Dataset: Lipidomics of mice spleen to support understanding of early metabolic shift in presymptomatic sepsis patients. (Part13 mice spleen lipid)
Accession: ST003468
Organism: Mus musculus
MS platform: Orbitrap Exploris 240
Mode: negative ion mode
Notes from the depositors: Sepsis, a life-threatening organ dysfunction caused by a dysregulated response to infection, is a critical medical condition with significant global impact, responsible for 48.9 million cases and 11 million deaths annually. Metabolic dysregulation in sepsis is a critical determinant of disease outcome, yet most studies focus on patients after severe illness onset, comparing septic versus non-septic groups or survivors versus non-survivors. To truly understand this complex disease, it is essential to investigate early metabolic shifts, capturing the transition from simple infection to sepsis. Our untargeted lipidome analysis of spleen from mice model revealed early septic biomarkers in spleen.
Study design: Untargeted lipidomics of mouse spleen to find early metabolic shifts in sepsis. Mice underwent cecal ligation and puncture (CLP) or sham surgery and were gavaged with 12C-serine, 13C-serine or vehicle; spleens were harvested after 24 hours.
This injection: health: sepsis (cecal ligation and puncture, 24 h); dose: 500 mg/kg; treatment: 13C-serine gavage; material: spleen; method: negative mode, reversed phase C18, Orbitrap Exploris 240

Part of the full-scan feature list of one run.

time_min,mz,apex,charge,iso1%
13.36,341.049,1.5e5,-,-
13.37,1181.205,6.0e5,-,-
13.37,1250.103,3.7e5,1,104
13.37,1215.153,3.7e5,-,-
13.37,1235.154,3.0e5,-,-
13.37,818.158,2.4e5,-,-
13.37,796.585,2.3e5,-,-
13.38,1213.155,6.6e5,-,-
13.38,1156.185,5.3e5,-,-
13.38,1117.055,3.0e5,-,-
13.38,846.615,2.9e5,-,-
13.38,1115.058,2.6e5,-,-
13.38,1097.209,2.5e5,-,-
13.38,860.599,2.0e5,-,-
13.38,221.843,1.5e5,-,-
13.39,1152.022,5.8e5,1,89
13.39,249.978,4.8e5,-,-
13.39,1211.156,4.2e5,-,-
13.39,1241.172,3.7e5,-,-
13.39,1044.180,2.7e5,-,-
13.39,1240.076,2.3e5,1,98
13.39,610.561,2.3e5,-,-
13.39,766.576,1.6e5,-,-
13.41,1180.201,9.3e5,-,-
13.41,792.612,8.9e5,1,48
13.41,1170.083,7.6e5,1,66
13.41,203.081,4.7e5,-,-
13.41,1252.104,4.3e5,-,-
13.41,1182.200,4.2e5,1,58
13.41,1150.024,4.2e5,1,105
13.41,1018.196,3.4e5,-,-
13.41,828.590,3.0e5,-,-
13.41,1242.074,2.9e5,1,101
13.41,982.118,1.7e5,1,90
13.42,802.575,1.3e6,1,56
13.42,1162.053,1.2e6,1,82
13.42,1160.054,1.0e6,1,105
13.42,846.562,9.9e5,1,46
13.42,1092.155,6.9e5,1,95
13.42,954.125,6.3e5,1,92
13.42,953.125,6.2e5,-,-
13.42,843.660,4.1e5,1,62
13.42,1116.058,2.6e5,-,-
13.42,914.550,2.6e5,-,-
13.42,870.562,2.5e5,-,-
13.42,908.532,2.4e5,-,-
13.42,1156.020,1.8e5,-,-
13.43,1097.157,3.8e5,1,106
13.43,808.586,3.2e5,-,-
13.43,836.534,2.2e5,-,-
13.43,1131.134,1.7e5,-,-
13.43,997.077,1.6e5,-,-
13.44,1020.221,1.0e6,-,-
13.44,1019.221,9.8e5,-,-
13.44,743.139,8.8e5,1,50
13.44,1022.219,5.6e5,-,-
13.44,1132.137,2.1e5,1,113
13.44,446.905,1.8e5,-,-
13.45,995.259,1.2e6,1,100
13.46,1178.778,2.8e5,1,75
13.46,910.654,2.6e5,-,-
13.47,692.340,6.3e5,-,-
13.47,818.627,5.5e5,1,44
13.48,1122.208,2.9e5,-,-
13.48,1055.091,2.6e5,-,-
13.48,514.892,1.5e5,-,-
13.49,1152.188,1.2e6,-,-
13.49,1024.176,9.6e5,-,-
13.49,1155.185,9.4e5,-,-
13.49,881.141,9.1e5,-,-
13.49,1185.179,5.5e5,-,-
13.49,1204.097,5.2e5,1,109
13.49,1057.090,4.5e5,1,80
13.49,1187.174,4.5e5,-,-
13.49,235.926,4.1e5,-,-
13.50,1033.184,1.3e6,1,76
13.50,1110.118,1.2e6,1,93
13.50,1037.196,9.9e5,1,66
13.50,1214.152,6.0e5,-,-
13.50,973.188,4.7e5,-,-
13.50,1216.134,4.5e5,1,82
13.50,1116.142,3.3e5,-,-
13.50,702.544,3.0e5,-,-
13.50,808.102,2.0e5,-,-
13.50,372.901,2.0e5,-,-
13.51,1056.092,3.0e5,-,-
13.51,1125.175,2.4e5,1,108
13.52,780.590,1.3e6,1,58
13.52,461.116,3.4e5,-,-
13.52,440.889,2.6e5,-,-
13.54,1042.121,1.2e6,1,71
13.54,1032.092,9.8e5,1,77
13.54,1041.122,8.9e5,-,-
13.54,1030.095,7.3e5,-,-
13.54,868.643,4.9e5,-,-
13.54,1312.070,2.4e5,-,-
13.55,833.188,8.7e5,1,65
13.55,1279.101,4.3e5,1,81
13.55,1265.228,3.8e5,1,126
13.56,796.546,3.0e5,-,-
